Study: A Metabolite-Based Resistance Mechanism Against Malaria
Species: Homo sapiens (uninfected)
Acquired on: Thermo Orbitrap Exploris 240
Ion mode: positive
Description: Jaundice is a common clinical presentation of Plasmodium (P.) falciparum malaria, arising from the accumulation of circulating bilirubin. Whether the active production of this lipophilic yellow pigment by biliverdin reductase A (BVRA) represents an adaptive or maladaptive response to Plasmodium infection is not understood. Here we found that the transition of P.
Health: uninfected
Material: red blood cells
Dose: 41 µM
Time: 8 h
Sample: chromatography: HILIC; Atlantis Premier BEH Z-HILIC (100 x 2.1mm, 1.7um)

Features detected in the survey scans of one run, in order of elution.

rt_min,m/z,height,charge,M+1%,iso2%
12.21,797.3690,9.3e4,-,-,-
12.23,757.2005,7.7e4,-,-,-
12.23,757.2499,7.7e4,-,-,-
12.23,838.9422,6.3e4,-,-,-
12.28,73.7909,9.3e4,-,-,-
12.31,686.0971,3.5e5,1,21,-
12.31,73.7910,1.4e5,-,-,-
12.31,890.4701,8.1e4,-,-,-
12.31,702.0721,6.5e4,-,-,-
12.32,708.0790,6.4e4,-,-,-
12.34,890.5871,1.5e5,-,-,-
12.34,263.0522,7.9e4,-,-,-
12.34,657.3721,6.2e4,-,-,-
12.35,797.0534,1.7e5,-,-,-
12.37,797.4215,7.3e4,-,-,-
12.38,799.4213,7.0e4,-,-,-
12.40,757.1001,7.3e4,-,-,-
12.40,759.5009,6.3e4,-,-,-
12.43,841.6108,1.6e5,-,-,-
12.43,841.6680,1.2e5,-,-,-
12.46,893.0551,7.6e4,-,-,-
12.46,893.9941,6.1e4,-,-,-
12.48,205.1543,7.0e4,-,-,-
12.49,841.0006,8.8e4,-,-,-
12.55,161.1281,6.2e4,-,-,-
12.57,797.2116,1.9e5,-,-,-
12.58,74.0970,3.3e5,-,-,-
12.58,274.1030,6.7e4,-,-,-
12.60,843.7227,5.8e4,-,-,-
12.63,757.3009,1.1e5,-,-,-
12.65,797.4751,6.2e4,-,-,-
12.71,167.0124,4.1e5,-,-,-
12.71,194.1172,3.5e5,-,-,-
12.72,843.6108,7.3e4,-,-,-
12.74,74.0970,2.8e5,1,7,-
12.77,188.1754,1.2e5,-,-,-
12.79,243.1573,1.4e5,2,36,-
12.83,893.3511,6.9e4,-,-,-
12.85,723.3829,8.7e4,-,-,-
12.85,759.4515,8.6e4,-,-,-
12.85,840.5548,5.9e4,-,-,-
12.86,843.8344,1.3e5,-,-,-
12.86,892.0578,7.6e4,-,-,-
12.88,759.3513,1.0e5,-,-,-
12.88,759.2001,6.6e4,-,-,-
12.89,841.3890,5.4e5,-,-,-
12.89,890.4698,1.8e5,-,-,-
12.89,757.3509,1.5e5,-,-,-
12.89,843.3867,8.5e4,1,83,-
12.89,799.1054,7.3e4,-,-,-
12.89,799.9968,6.8e4,-,-,-
12.89,844.4428,6.7e4,-,-,-
12.89,840.3317,6.5e4,3,97,-
12.89,840.2768,6.1e4,-,-,-
12.91,797.3170,2.2e5,-,-,-
12.91,757.1003,1.1e5,-,-,-
12.91,840.3875,7.4e4,-,-,-
12.91,841.7793,7.2e4,-,-,-
12.91,797.9999,7.0e4,-,-,-
12.91,889.8810,6.1e4,-,-,-
12.92,890.7055,5.6e5,-,-,-
12.92,841.6119,2.1e5,1,44,-
12.92,893.0589,9.5e4,-,-,-
12.92,103.1227,8.8e4,-,-,-
12.92,796.7900,8.7e4,-,-,-
12.92,892.1758,8.6e4,-,-,-
12.92,798.4204,7.7e4,-,-,-
12.92,841.8339,6.2e4,-,-,-
12.94,841.4449,5.5e5,-,-,-
12.94,841.5562,3.8e5,-,-,-
12.94,203.2226,1.1e5,-,-,-
12.94,893.1758,1.1e5,-,-,-
12.94,892.2931,1.0e5,-,-,-
12.94,891.9984,9.8e4,-,-,-
12.94,263.0823,7.8e4,-,-,-
12.94,842.9449,6.4e4,-,-,-
12.94,842.6654,5.8e4,-,-,-
12.95,890.5878,3.8e5,1,12,-
12.95,399.1439,3.4e5,1,16,-
12.95,796.9479,3.1e5,-,-,-
12.95,757.3013,1.9e5,-,-,-
12.95,799.2108,1.5e5,-,-,-
12.95,891.1171,1.5e5,-,-,-
12.95,757.4509,1.3e5,-,-,-
12.95,129.1384,1.1e5,-,-,-
12.95,893.2929,9.8e4,-,-,-
12.95,799.1580,9.8e4,-,-,-
12.95,795.4220,9.3e4,-,-,-
12.95,146.1669,9.0e4,-,-,-
12.95,893.2349,8.6e4,-,-,-
12.95,894.4072,8.0e4,-,-,-
12.95,842.2211,7.5e4,-,-,-
12.95,796.1570,7.0e4,-,-,-
12.95,892.9375,6.3e4,-,-,-
12.97,797.1585,4.6e5,-,-,-
12.97,797.0008,4.3e5,-,-,-
12.97,797.2111,3.9e5,-,-,-
12.97,757.2005,1.6e5,-,-,-
12.97,797.4225,1.4e5,-,-,-
12.97,796.2089,1.3e5,-,-,-
12.97,843.5000,1.0e5,-,-,-
12.97,893.5881,6.7e4,-,-,-
12.99,841.1666,5.1e5,-,-,-
12.99,841.1111,3.8e5,-,-,-
12.99,890.9411,3.5e5,-,-,-
12.99,890.5286,3.2e5,-,-,-
12.99,841.0550,2.3e5,-,-,-
12.99,799.3175,1.7e5,-,-,-
12.99,757.4015,1.6e5,-,-,-
12.99,843.6667,1.4e5,-,-,-
12.99,757.1508,1.3e5,-,-,-
12.99,90.0911,1.1e5,-,-,-
12.99,721.3348,8.9e4,-,-,-
12.99,840.1658,8.9e4,-,-,-
12.99,888.1169,7.8e4,-,-,-
12.99,797.4740,7.3e4,-,-,-
12.99,840.7201,7.0e4,-,-,-
13.00,796.8951,2.4e5,-,-,-
13.00,757.2507,2.1e5,-,-,-
13.00,891.1773,1.3e5,-,-,-
13.00,759.5006,1.1e5,-,-,-
13.00,896.4090,1.0e5,-,-,-
13.00,144.9819,1.0e5,-,-,-
13.00,757.0505,8.5e4,-,-,-
13.00,843.4448,7.9e4,3,162,-
13.00,892.1159,7.8e4,-,-,-
13.00,846.8311,7.8e4,-,-,-
13.00,888.5281,7.4e4,-,-,-
13.00,495.1009,6.7e4,-,-,-
13.00,888.2913,6.4e4,-,-,-
13.00,759.2499,6.2e4,-,-,-
13.00,839.7756,6.1e4,-,-,-
13.02,797.0530,5.8e5,-,-,-
13.02,891.0588,2.5e5,-,-,-
13.02,841.7228,1.9e5,1,37,70
13.02,796.8422,1.8e5,-,-,-
13.02,890.4116,1.7e5,-,-,-
13.02,757.5521,1.6e5,-,-,-
13.02,759.3002,1.4e5,-,-,-
13.02,842.5549,1.3e5,-,-,-
13.02,840.9994,1.2e5,-,-,-
13.02,757.5014,1.1e5,-,-,-
13.02,721.2396,1.0e5,-,-,-
13.02,799.5799,9.9e4,-,-,-
13.02,851.9727,9.4e4,2,125,-
13.02,893.4117,9.3e4,-,-,-
13.02,246.1809,9.2e4,-,-,-
13.02,838.8319,9.1e4,-,-,-
13.02,846.7764,9.0e4,-,-,-
13.02,721.0957,7.8e4,-,-,-
13.02,798.2637,7.8e4,-,-,-
13.02,317.0591,7.3e4,-,-,-
13.02,189.1594,7.1e4,-,-,-
13.02,891.7055,6.8e4,-,-,-
13.03,890.8233,5.8e5,1,10,13
13.03,891.0002,3.8e5,-,-,-
13.03,799.3687,1.8e5,-,-,-
13.03,799.4746,1.7e5,-,-,-
13.03,843.9457,1.5e5,-,-,-
13.03,896.5864,1.2e5,-,-,-
13.03,891.2365,1.0e5,-,-,-
13.03,852.1391,1.0e5,3,115,-
13.03,759.6019,8.4e4,-,-,-
13.03,796.3671,7.6e4,-,-,-
13.03,210.1122,6.4e4,-,-,-
13.05,197.1006,4.1e5,-,-,-
13.05,841.6676,2.2e5,-,-,-
13.05,70.0649,2.2e5,-,-,-
13.05,799.2636,1.9e5,-,-,-
13.05,799.4225,1.6e5,-,-,-
13.05,843.5550,1.4e5,1,68,-
13.05,342.6238,1.4e5,2,39,-
13.05,893.1162,1.4e5,-,-,-
13.05,840.4420,1.4e5,-,-,-
13.05,846.8868,8.9e4,-,-,-
13.05,181.1331,7.7e4,-,-,-
13.05,857.5690,7.6e4,-,-,-
13.05,794.7387,5.8e4,-,-,-
13.05,889.5265,5.8e4,-,-,-
13.06,841.5005,4.7e5,1,16,-
13.06,843.6106,2.3e5,-,-,-
13.06,157.1081,2.0e5,-,-,-
13.06,796.7903,1.2e5,-,-,-
13.06,796.4186,1.0e5,-,-,-
13.06,292.1976,9.0e4,-,-,-
13.06,837.1646,8.3e4,1,62,-
13.06,837.9422,7.2e4,-,-,-
13.06,799.8956,6.6e4,-,-,-
13.06,837.2731,6.0e4,-,-,-
13.08,349.2301,5.8e5,1,13,-
13.08,116.0704,4.2e5,-,-,-
13.08,158.0922,3.9e5,-,-,-
13.08,130.0973,3.8e5,-,-,-
13.08,295.0773,2.7e5,-,-,-
13.08,797.3695,1.9e5,-,-,-
13.08,182.1358,1.7e5,-,-,-
13.08,355.2504,1.6e5,-,-,-
13.08,447.2069,1.6e5,-,-,-
13.08,896.6448,1.4e5,-,-,-
13.08,567.1657,1.3e5,-,-,-
13.08,213.0745,1.1e5,-,-,-
13.08,896.7051,1.0e5,-,-,-
13.08,896.2922,1.0e5,-,-,-
13.08,203.1207,9.4e4,-,-,-
13.08,469.1889,8.8e4,-,-,-
13.08,415.0361,6.8e4,-,-,-
13.08,887.5291,6.7e4,-,-,-
13.08,261.1304,6.4e4,-,-,-
13.08,371.2120,6.1e4,-,-,-
13.08,164.1124,6.1e4,-,-,-
13.09,70.0650,3.3e5,-,-,-
13.09,889.7028,1.7e5,-,-,-
13.09,779.6091,9.2e4,-,-,-
13.09,375.2233,8.2e4,-,-,-
13.09,896.7624,7.3e4,-,-,-
13.09,114.0547,5.8e4,-,-,-
13.09,416.2133,5.8e4,-,-,-
13.11,129.1133,1.6e5,-,-,-
13.11,112.0867,1.1e5,-,-,-
13.11,344.2273,7.9e4,-,-,-
13.11,506.9958,7.1e4,-,-,-
13.11,188.1153,7.0e4,-,-,-
13.11,273.1382,6.2e4,-,-,-
13.12,759.2501,7.0e4,-,-,-
13.12,311.0513,6.0e4,-,-,-
13.14,127.0976,1.3e5,-,-,-
13.15,393.3385,6.8e4,-,-,-
13.15,666.1309,6.4e4,-,-,-
13.17,236.9566,6.0e4,-,-,-
13.19,190.9570,8.4e4,-,-,-
13.20,218.9838,1.1e5,-,-,-
13.20,249.0713,9.5e4,-,-,-
13.20,373.9109,9.2e4,-,-,-
13.22,188.9573,8.8e4,-,-,-
13.22,843.4427,6.9e4,-,-,-
13.25,332.8843,9.3e4,-,-,-
13.25,308.0637,8.2e4,-,-,-
13.25,794.7368,5.9e4,-,-,-
13.26,431.0721,3.9e5,1,11,-
13.26,430.8610,1.8e5,-,-,-
13.26,452.8430,7.0e4,-,-,-
13.26,759.4014,6.9e4,-,-,-
13.28,721.1920,6.4e4,-,-,-
13.29,857.7702,6.4e4,-,-,-
13.29,293.9068,6.2e4,-,-,-
13.31,840.4442,9.1e4,-,-,-
13.31,889.8209,6.0e4,-,-,-
13.33,194.1172,4.4e5,-,-,-
13.33,275.9340,8.6e4,-,-,-
13.33,799.1049,6.1e4,-,-,-
13.34,896.7629,6.9e4,-,-,-
13.36,89.0973,2.7e5,-,-,-
13.37,84.0805,5.0e5,1,6,-
13.37,846.6089,9.4e4,-,-,-
13.39,799.2115,1.5e5,-,-,-
13.39,169.0945,1.3e5,-,-,-
13.39,842.3321,8.0e4,-,-,-
13.40,130.0860,3.7e5,-,-,-
13.40,136.1061,1.6e5,-,-,-
13.40,175.1148,7.4e4,-,-,-
13.40,152.1293,7.0e4,-,-,-
13.43,890.4102,9.5e4,1,68,-
13.50,375.3211,1.9e5,1,22,-
13.50,796.3684,8.9e4,-,-,-
13.50,721.2873,8.7e4,-,-,-
13.50,233.1855,6.9e4,-,-,-
13.50,838.9991,5.8e4,-,-,-
13.51,118.0860,4.9e5,-,-,-
13.51,896.9387,8.3e4,-,-,-
13.51,262.9064,7.9e4,-,-,-
13.51,273.2533,5.9e4,-,-,-
13.53,205.1179,1.2e5,-,-,-
13.53,425.1958,9.0e4,-,-,-
13.53,759.6023,7.6e4,-,-,-
13.54,262.1393,1.0e5,-,-,-
13.54,249.0449,7.8e4,-,-,-
13.54,241.0307,7.8e4,-,-,-
13.54,888.1151,7.6e4,-,-,-
13.54,758.4511,6.2e4,-,-,-
13.56,846.8873,1.0e5,-,-,-
13.56,842.3880,8.3e4,-,-,-
13.57,349.2075,9.3e4,-,-,-
13.57,892.0578,7.6e4,-,-,-
13.57,142.9478,7.4e4,-,-,-
13.57,838.8865,7.1e4,-,-,-
13.57,757.0010,6.0e4,-,-,-
13.59,757.2008,2.2e5,-,-,-
13.59,721.3826,7.1e4,-,-,-
13.60,337.1712,2.2e5,-,-,-
13.60,759.4507,1.0e5,-,-,-
13.60,489.1136,8.2e4,-,-,-
13.60,896.8214,7.6e4,-,-,-
13.60,278.8803,5.9e4,-,-,-
13.64,757.2511,2.5e5,-,-,-
13.64,890.3513,7.8e4,-,-,-
13.64,756.4975,7.2e4,-,-,-
13.64,796.7364,6.6e4,-,-,-
13.64,796.0500,6.6e4,-,-,-
13.65,374.3006,1.0e5,-,-,-
13.65,847.0539,6.7e4,-,-,-
13.65,850.1663,6.3e4,-,-,-
13.67,889.5270,8.2e4,-,-,-
13.67,850.3914,6.1e4,-,-,-
13.68,797.5270,1.0e5,1,67,-
13.68,889.8209,8.1e4,-,-,-
13.68,840.8859,7.7e4,-,-,-
13.70,351.2054,2.5e5,-,-,-
13.70,799.0519,8.4e4,-,-,-
13.70,844.9430,6.8e4,-,-,-
13.70,838.9424,6.0e4,-,-,-
13.71,840.6109,1.7e5,-,-,-
13.71,842.3323,1.5e5,-,-,-
13.71,885.5220,8.7e4,1,59,-
13.71,891.9381,6.4e4,-,-,-
13.71,837.6624,6.2e4,3,130,-
13.73,889.8790,1.0e5,-,-,-
13.73,888.1732,9.4e4,-,-,-
13.73,891.2367,8.5e4,-,-,-
13.73,852.3056,8.2e4,-,-,-
13.73,759.6513,7.7e4,-,-,-
13.74,203.2227,2.5e5,-,-,-
13.74,842.2773,1.3e5,-,-,-
13.74,896.4080,1.2e5,-,-,-
13.74,147.1620,1.1e5,-,-,-
13.74,134.0940,1.1e5,-,-,-
13.74,146.1610,1.1e5,-,-,-
13.74,373.0142,1.1e5,-,-,-
13.74,275.0375,9.9e4,-,-,-
13.74,885.4649,9.5e4,-,-,-
13.74,483.1220,9.4e4,-,-,-
13.74,857.1666,8.0e4,-,-,-
13.74,385.1454,8.0e4,-,-,-
13.74,155.0788,7.8e4,-,-,-
13.74,112.1118,7.2e4,-,-,-
13.74,794.8416,6.8e4,-,-,-
13.74,892.3519,6.7e4,-,-,-
13.74,103.1227,6.6e4,-,-,-
13.74,321.1063,6.5e4,-,-,-
13.74,794.0509,6.4e4,-,-,-
13.74,235.0219,6.0e4,-,-,-
13.74,217.0492,6.0e4,-,-,-
13.76,225.1264,5.1e5,-,-,-
13.76,72.0806,4.0e5,-,-,-
13.76,129.1384,2.4e5,-,-,-
13.76,357.2160,2.3e5,-,-,-
13.76,893.2344,1.6e5,-,-,-
13.76,892.0576,1.2e5,-,-,-
13.76,841.8887,1.1e5,-,-,-
13.76,218.1859,1.1e5,-,-,-
13.76,891.5262,9.5e4,-,-,-
13.76,850.3341,9.4e4,-,-,-
13.76,892.5262,8.9e4,-,-,-
13.76,146.1618,8.7e4,-,-,-
13.76,177.0607,8.6e4,-,-,-
13.76,265.1866,7.9e4,-,-,-
13.76,146.1685,7.4e4,-,-,-
13.76,838.2737,6.7e4,-,-,-
13.76,839.7785,6.0e4,-,-,-
13.76,891.7629,5.8e4,-,-,-
13.77,837.3858,1.6e5,-,-,-
13.77,891.9985,1.5e5,-,-,-
13.77,889.9408,9.5e4,-,-,-
13.77,891.5849,9.0e4,-,-,-
13.77,844.6638,8.8e4,-,-,-
13.77,839.5537,8.3e4,-,-,-
13.77,887.4092,7.8e4,-,-,-
13.77,245.2332,7.4e4,-,-,-
13.77,891.3532,7.1e4,-,-,-
13.77,759.2007,6.7e4,-,-,-
13.77,798.5807,6.0e4,-,-,-
13.79,844.5519,1.1e5,-,-,-
13.79,758.4495,1.1e5,-,-,-
13.79,841.9435,9.3e4,-,-,-
13.79,887.2903,6.0e4,-,-,-
13.80,889.5870,6.4e4,-,-,-
13.82,757.3010,3.6e5,-,-,-
13.82,891.7055,8.6e4,-,-,-
13.82,802.2603,7.7e4,-,-,-
13.84,794.6294,9.3e4,-,-,-
13.85,798.0531,6.4e4,-,-,-
13.87,374.3006,9.3e4,-,-,-
13.88,797.5808,2.0e5,-,-,-
13.88,797.7897,7.5e4,-,-,-
13.88,844.3296,6.5e4,-,-,-
13.88,795.1583,6.4e4,-,-,-
13.90,184.0729,1.9e5,-,-,-
13.90,842.6658,1.3e5,-,-,-
13.90,347.1667,1.1e5,-,-,-
13.90,796.0520,8.8e4,-,-,-
13.90,794.9983,7.2e4,-,-,-
13.90,839.2813,6.3e4,-,-,-
13.91,798.4210,1.4e5,-,-,-
13.91,840.7212,8.6e4,-,-,-
13.91,838.2201,8.4e4,-,-,-
13.91,794.2601,7.3e4,-,-,-
13.91,262.9064,6.0e4,-,-,-
13.93,838.8303,1.1e5,-,-,-
13.93,890.2333,1.1e5,-,-,-
13.93,847.8857,8.3e4,-,-,-
13.93,797.8933,7.7e4,-,-,-
